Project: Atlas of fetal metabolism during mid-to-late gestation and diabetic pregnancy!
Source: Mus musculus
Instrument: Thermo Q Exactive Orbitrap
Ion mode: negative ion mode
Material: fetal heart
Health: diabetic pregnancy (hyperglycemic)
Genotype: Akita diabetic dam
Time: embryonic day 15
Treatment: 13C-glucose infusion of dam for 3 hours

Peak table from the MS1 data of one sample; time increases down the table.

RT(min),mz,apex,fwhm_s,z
3.73,146.0807,4.1e4,49,-
3.73,517.2321,2.5e4,45,-
3.73,515.2164,2.4e4,65,-
3.73,188.0552,2.4e4,81,-
3.73,202.0711,2.2e4,55,-
3.73,243.0800,2.0e4,42,-
3.73,114.0183,1.3e4,90,-
3.73,72.9683,1.3e4,42,-
3.73,277.9306,1.2e4,52,-
3.73,85.0029,1.1e4,48,-
3.78,182.9366,1.0e5,74,-
3.78,110.9743,8.3e4,26,-
3.78,208.1178,6.7e4,36,-
3.78,456.2339,2.8e4,49,-
3.78,173.0441,2.8e4,157,-
3.78,130.9297,2.3e4,198,-
3.78,77.0130,2.3e4,265,-
3.78,409.1817,2.2e4,29,-
3.78,221.0292,2.0e4,36,-
3.78,173.0917,1.7e4,26,-
3.78,282.1016,1.2e4,36,-
3.78,274.0603,1.0e4,39,-
3.84,385.1276,8.7e4,23,-
3.84,164.0010,7.0e4,29,-
3.84,276.9309,5.5e4,166,-
3.84,180.0402,3.7e4,42,-
3.84,234.0972,2.2e4,42,-
3.84,213.1235,1.9e4,55,-
3.84,251.0778,1.9e4,32,-
3.84,197.0574,1.6e4,36,-
3.84,275.9344,1.6e4,144,-
3.84,400.1362,1.2e4,16,-
3.89,112.0501,1.3e5,32,-
3.89,187.9987,4.1e4,32,-
3.89,100.0026,3.3e4,32,-
3.89,339.9819,3.3e4,35,-
3.89,175.0600,3.0e4,84,-
3.89,72.9917,2.5e4,54,-
3.89,114.9349,1.7e4,160,-
3.89,435.1970,1.6e4,26,-
3.89,92.9999,1.4e4,13,-
3.89,174.0546,1.3e4,19,-
3.94,142.0495,7.0e4,64,-
3.94,301.1396,5.8e4,77,-
3.94,377.1047,3.3e4,35,-
3.94,253.1295,2.5e4,35,-
3.94,177.0397,2.1e4,112,-
3.94,402.1521,1.6e4,13,-
3.94,332.1439,1.3e4,35,-
4.00,216.0866,1.5e5,45,-
4.00,181.0259,6.8e4,48,-
4.00,182.9563,6.2e4,16,-
4.00,158.0808,4.6e4,64,-
4.00,103.0271,3.3e4,45,-
4.00,166.0461,3.2e4,84,-
4.00,379.1710,2.7e4,52,-
4.00,165.9944,1.8e4,32,-
4.00,434.1408,1.4e4,42,-
4.00,169.1220,1.2e4,26,-
4.05,326.1235,8.6e4,45,1
4.05,180.0324,8.2e4,55,-
4.05,289.1398,7.0e4,51,-
4.05,179.0103,5.2e4,35,-
4.05,183.0278,5.0e4,51,-
4.05,182.9961,3.7e4,87,-
4.05,164.0566,3.3e4,39,-
4.05,193.0809,3.1e4,35,-
4.05,235.0713,3.0e4,22,-
4.05,166.0388,2.5e4,32,-
4.05,462.1720,2.2e4,13,-
4.05,168.0651,2.1e4,122,-
4.05,415.1379,1.9e4,16,-
4.05,392.1374,1.9e4,22,-
4.05,369.9926,1.4e4,26,-
4.05,460.1746,1.3e4,42,-
4.05,248.0792,1.1e4,42,-
4.05,177.0909,1.0e4,58,-
4.10,82.9526,9.8e4,22,-
4.10,296.0991,5.1e4,38,-
4.10,120.0651,5.0e4,38,-
4.10,147.0438,4.0e4,29,-
4.10,204.0629,3.5e4,26,-
4.10,203.1026,3.4e4,35,-
4.10,410.0862,3.2e4,22,-
4.10,84.9498,3.2e4,19,-
4.10,199.0375,3.1e4,32,-
4.10,491.1800,3.0e4,48,-
4.10,408.1398,2.9e4,22,-
4.10,327.0228,2.7e4,13,-
4.10,248.0530,2.1e4,26,-
4.10,351.1314,2.0e4,19,-
4.10,353.1143,1.9e4,16,-
4.10,407.1150,1.6e4,26,-
4.10,107.0594,1.5e4,48,-
4.10,288.1193,1.5e4,22,-
4.16,182.9552,7.4e4,103,-
4.16,184.9667,7.2e4,125,-
4.16,215.1278,7.1e4,58,-
4.16,79.9555,6.2e4,203,-
4.16,198.0231,5.6e4,26,-
4.16,182.9389,5.5e4,42,-
4.16,89.0100,4.1e4,16,-
4.16,305.0869,2.6e4,29,-
4.16,298.1594,2.4e4,35,-
4.16,218.0093,2.3e4,23,-
4.16,260.0587,1.7e4,16,-
4.16,371.1480,1.5e4,19,-
4.16,328.1545,1.4e4,65,-
4.16,217.0900,1.4e4,32,-
4.16,254.1026,1.4e4,51,-
4.16,169.0606,1.4e4,51,-
4.16,342.1334,1.3e4,23,-
4.21,245.0770,2.1e5,32,1
4.21,89.0305,1.8e5,16,-
4.21,89.0180,1.8e5,16,-
4.21,183.0414,1.7e5,38,-
4.21,292.1395,1.7e5,38,1
4.21,503.2168,1.6e5,45,1
4.21,263.1241,8.2e4,35,-
4.21,338.0359,7.3e4,32,-
4.21,197.0307,6.8e4,32,-
4.21,150.0216,4.2e4,35,-
4.21,182.9485,2.7e4,103,-
4.21,375.1583,2.6e4,32,-
4.21,404.1296,2.5e4,19,-
4.21,411.0884,2.4e4,51,-
4.21,313.1398,2.4e4,22,-
4.21,194.9048,2.3e4,125,-
4.21,179.0546,2.3e4,35,-
4.21,112.0388,2.2e4,144,-
4.21,410.1554,2.2e4,16,-
4.21,448.1745,2.2e4,64,-
4.21,261.0212,2.2e4,22,-
4.21,105.9345,2.1e4,156,-
4.21,262.1441,1.5e4,55,-
4.21,229.0709,1.3e4,42,-
4.26,239.0391,1.0e5,32,-
4.26,243.0613,5.6e4,32,-
4.26,166.0772,4.5e4,54,-
4.26,164.0339,3.5e4,35,-
4.26,306.0570,3.4e4,45,-
4.26,201.0564,3.2e4,22,-
4.26,174.0394,3.0e4,38,-
4.26,166.0317,2.9e4,22,-
4.26,167.0524,2.7e4,51,-
4.26,110.0345,2.6e4,48,-
4.26,334.0258,2.5e4,29,-
4.26,184.9351,2.2e4,29,-
4.26,194.9387,2.1e4,64,-
4.26,235.0814,1.8e4,67,-
4.26,198.1123,1.8e4,25,-
4.26,223.0275,1.7e4,29,-
4.26,213.1122,1.4e4,54,-
4.32,206.0456,2.0e5,197,-
4.32,89.0266,1.6e5,29,-
4.32,89.0162,1.6e5,16,-
4.32,92.0423,9.4e4,22,-
4.32,233.0828,5.1e4,22,-
4.32,355.0967,4.5e4,147,-
4.32,359.1237,4.4e4,32,-
4.32,94.0371,4.3e4,29,-
4.32,172.0602,4.3e4,35,-
4.32,287.9890,3.7e4,26,-
4.32,317.0162,3.2e4,25,-
4.32,92.0093,3.0e4,32,-
4.32,251.1047,2.8e4,48,-
4.32,115.0192,2.8e4,22,-
4.32,382.0525,2.5e4,32,-
4.32,189.0028,2.5e4,35,-
4.32,193.0495,2.0e4,74,-
4.32,307.1654,1.3e4,29,-
4.32,253.0797,1.3e4,38,-
4.32,382.2056,1.2e4,29,-
4.37,89.0275,1.1e5,29,-
4.37,122.9660,9.0e4,160,-
4.37,350.1081,8.5e4,42,-
4.37,270.9747,8.0e4,29,-
4.37,89.0358,6.6e4,29,-
4.37,328.0444,5.3e4,35,-
4.37,485.2058,4.0e4,42,-
4.37,125.0229,3.5e4,35,-
4.37,157.0118,2.9e4,26,-
4.37,269.9784,2.6e4,16,-
4.37,154.0244,2.6e4,29,-
4.37,178.0245,2.4e4,42,-
4.37,238.0428,2.3e4,25,-
4.37,174.9534,2.0e4,97,-
4.37,137.0261,2.0e4,262,-
4.37,192.9969,1.8e4,26,-
4.37,308.0565,1.8e4,26,-
4.37,159.0286,1.7e4,42,-
4.37,346.1179,1.5e4,16,-
4.37,158.0445,1.3e4,26,-
4.42,186.0442,1.9e5,29,1
4.42,190.0506,1.8e5,35,-
4.42,288.9852,1.6e5,29,-
4.42,182.9877,9.2e4,38,-
4.42,223.0383,7.7e4,26,-
4.42,224.0213,6.3e4,26,-
4.42,174.0759,5.3e4,29,-
4.42,298.9888,4.6e4,29,-
4.42,189.0543,3.8e4,35,-
4.42,184.9857,3.1e4,32,-
4.42,317.1241,2.5e4,35,-
4.42,291.9953,2.2e4,19,-
4.42,215.1027,2.0e4,48,-
4.42,366.9619,1.9e4,19,-
4.42,147.0478,1.8e4,19,-
4.42,251.0586,1.7e4,35,-
4.42,217.0343,1.5e4,16,-
4.48,170.9956,2.1e5,165,-
4.48,135.0298,1.5e5,29,-
4.48,226.0823,1.3e5,29,1
4.48,176.0452,9.3e4,29,-
4.48,92.0238,8.7e4,16,-
4.48,343.0624,6.6e4,29,-
4.48,258.9203,6.5e4,138,-
4.48,154.9458,5.1e4,32,-
4.48,92.0367,4.7e4,26,-
4.48,162.0216,3.8e4,26,-
4.48,336.8976,3.5e4,144,-
4.48,184.9326,3.5e4,138,-
4.48,130.0804,3.3e4,13,-
4.48,232.9236,3.1e4,26,-
4.48,94.9690,2.6e4,112,-
4.48,242.0989,2.5e4,42,-
4.48,168.0569,2.4e4,265,-
4.48,78.9940,2.3e4,29,-
4.48,260.1285,2.0e4,154,-
4.48,230.1136,1.9e4,16,-
4.48,257.9239,1.9e4,147,-
4.48,250.1440,1.2e4,67,-
4.53,182.9354,1.1e5,60,-
4.53,207.0763,9.6e4,19,-
4.53,193.0706,8.5e4,26,-
4.53,304.0516,6.9e4,19,-
4.53,219.0764,5.6e4,26,-
4.53,118.0495,5.5e4,42,-
4.53,166.0293,4.4e4,169,-
4.53,130.0909,4.3e4,32,-
4.53,166.0603,4.0e4,166,-
4.53,173.9562,3.7e4,38,-
4.53,130.0900,3.4e4,29,-
4.53,286.0901,2.9e4,32,-
4.53,181.0163,2.8e4,16,-
4.53,279.1190,2.3e4,19,-
4.53,145.0128,2.2e4,32,-
4.53,304.1029,2.1e4,38,-
4.53,173.0918,1.7e4,19,-
4.53,224.0915,1.7e4,97,-
4.53,292.1912,1.5e4,119,-
4.53,236.1728,1.4e4,73,-
4.53,137.9852,1.2e4,74,-
4.58,116.0338,1.4e5,70,-
4.58,270.1011,1.2e5,29,1
4.58,264.1082,1.2e5,32,1
4.58,348.0902,7.6e4,32,-
4.58,142.9947,3.7e4,42,-
4.58,248.0567,2.7e4,26,-
4.58,341.1740,2.6e4,19,-
4.58,99.0049,2.5e4,45,-
4.58,214.0697,2.2e4,90,-
4.58,122.0710,1.6e4,35,-
4.58,198.9912,1.5e4,19,-
4.58,234.1572,1.3e4,29,-
4.64,103.0134,2.3e5,26,-
4.64,158.1172,1.1e5,35,-
4.64,197.0210,7.1e4,29,-
4.64,130.1013,6.2e4,26,-
4.64,301.9997,5.0e4,13,-
4.64,173.9828,4.7e4,23,-
4.64,325.9665,4.1e4,16,-
4.64,130.0809,3.6e4,35,-
4.64,308.0723,3.3e4,38,-
4.64,166.0461,2.9e4,111,-
4.64,134.9716,2.3e4,154,-
4.64,151.9803,2.1e4,26,-
4.64,160.9480,2.1e4,258,-
4.64,192.0866,2.0e4,48,-
4.64,221.1812,1.4e4,51,-
4.64,293.1345,1.1e4,13,-
4.64,160.0237,1.1e4,35,-
4.69,160.0965,1.4e5,35,-
4.69,144.9740,7.0e4,73,-
4.69,184.0968,4.0e4,38,-
4.69,183.0299,3.7e4,13,-
4.69,363.0893,3.0e4,29,-
4.69,220.1181,2.9e4,26,-
4.69,130.1254,2.4e4,19,-
4.69,231.0977,1.5e4,29,-
4.69,169.0854,1.4e4,54,-
4.69,131.0440,1.2e4,25,-
4.75,119.0335,1.5e5,57,-
4.75,130.0694,6.1e4,32,-
4.75,130.0405,5.4e4,16,-
4.75,339.1219,3.5e4,35,-
4.75,342.1142,2.5e4,16,-
4.75,182.9451,2.2e4,82,-
4.75,131.0829,1.7e4,26,-
4.75,291.0397,1.5e4,16,-
4.75,130.0927,1.2e4,23,-
4.80,202.1073,1.7e5,45,-
4.80,280.0779,1.2e5,22,1
4.80,447.1906,7.1e4,38,-
4.80,236.9790,7.1e4,19,-
4.80,213.0117,6.0e4,29,-
4.80,220.0920,5.8e4,25,-
4.80,300.1192,4.7e4,25,-
4.80,130.1035,3.8e4,35,-
4.80,339.9263,3.3e4,22,-
4.80,196.0716,2.3e4,32,-
4.80,322.1134,2.3e4,25,-
4.80,128.0181,1.7e4,29,-
4.80,357.9370,1.5e4,16,-
4.80,275.0710,1.2e4,19,-
4.80,356.1706,1.1e4,19,-
4.85,226.0670,1.7e5,29,-
4.85,152.0086,1.4e5,25,-
4.85,251.0311,1.0e5,29,-
4.85,176.0552,8.6e4,32,-
4.85,101.9794,5.7e4,25,-
4.85,136.0060,5.1e4,32,-
4.85,179.0659,3.9e4,19,-
4.85,373.0910,3.8e4,19,-
4.85,182.0481,3.0e4,25,-
4.85,123.9873,3.0e4,22,-
4.85,239.9866,2.6e4,28,-
4.85,182.9273,2.0e4,35,-
4.85,145.9693,1.9e4,16,-
4.85,254.0753,1.7e4,29,-
4.90,533.2268,1.5e5,41,1
4.90,163.0711,9.1e4,32,-
4.90,150.0158,4.8e4,32,-
4.90,444.1973,4.0e4,35,-
4.90,151.0247,1.9e4,19,-
4.90,240.0456,1.4e4,25,-
4.90,165.0754,1.3e4,19,-
4.90,94.9820,1.1e4,25,-
4.90,196.0602,1.1e4,29,-
4.96,111.0185,2.1e5,28,1
4.96,310.0959,1.4e5,32,1
4.96,201.1121,7.8e4,41,-
4.96,296.0728,3.4e4,22,-
4.96,283.1325,3.4e4,32,-
4.96,250.0672,2.5e4,19,-
4.96,341.1190,2.1e4,19,-
4.96,237.9495,1.6e4,29,-
4.96,266.0889,1.6e4,19,-
4.96,190.0084,1.5e4,29,-
4.96,212.0166,1.0e4,19,-
5.01,235.9527,2.4e5,35,-
5.01,187.0712,1.6e5,28,1
5.01,267.0728,1.6e5,31,1
5.01,131.0084,4.3e4,28,-
5.01,188.0351,4.2e4,22,-
5.01,112.0138,3.7e4,28,-
5.01,317.0779,2.0e4,29,-
5.01,100.0389,2.0e4,64,-
5.01,185.0918,1.9e4,57,-
5.01,235.0914,1.9e4,22,-
5.01,344.1302,1.4e4,13,-
5.01,134.0808,1.3e4,19,-
5.01,294.2429,1.2e4,35,-
5.01,133.0169,1.1e4,28,-
5.06,390.1330,1.2e5,31,1
5.06,288.0587,4.2e4,22,-
5.06,209.0404,3.9e4,22,-
5.06,489.2007,3.8e4,41,-
5.06,253.0493,3.7e4,28,-
5.06,266.0623,3.0e4,22,-
5.06,313.9301,2.9e4,35,-
5.06,236.9523,2.8e4,32,-
5.06,167.0524,2.2e4,42,-
5.06,229.0069,2.0e4,13,-
5.06,248.0770,2.0e4,38,-
5.06,316.1157,1.8e4,31,-
5.06,82.0284,1.5e4,22,-
5.06,281.1345,1.4e4,13,-
5.06,177.0393,1.4e4,38,-
5.06,282.2707,1.3e4,19,-
5.06,308.0567,1.0e4,28,-
5.11,139.0135,1.9e5,28,-
5.11,126.0182,1.7e5,28,-
5.11,231.0226,9.4e4,22,1
5.11,278.1237,8.5e4,28,1
5.11,95.0236,5.8e4,28,-
5.11,320.1606,5.4e4,19,-
5.11,317.0997,5.1e4,31,-
5.11,168.0264,4.4e4,22,-
5.11,322.0078,4.4e4,22,-
5.11,357.1329,4.1e4,22,-
5.11,274.0800,3.4e4,44,-
5.11,189.0869,3.0e4,22,-
5.11,232.9238,2.2e4,16,-
5.11,127.0498,1.7e4,48,-
5.11,335.0885,1.6e4,13,-
5.11,203.1112,1.5e4,51,-
5.11,143.0111,1.3e4,44,-
5.11,72.9683,1.3e4,41,-
5.11,132.1015,1.3e4,13,-
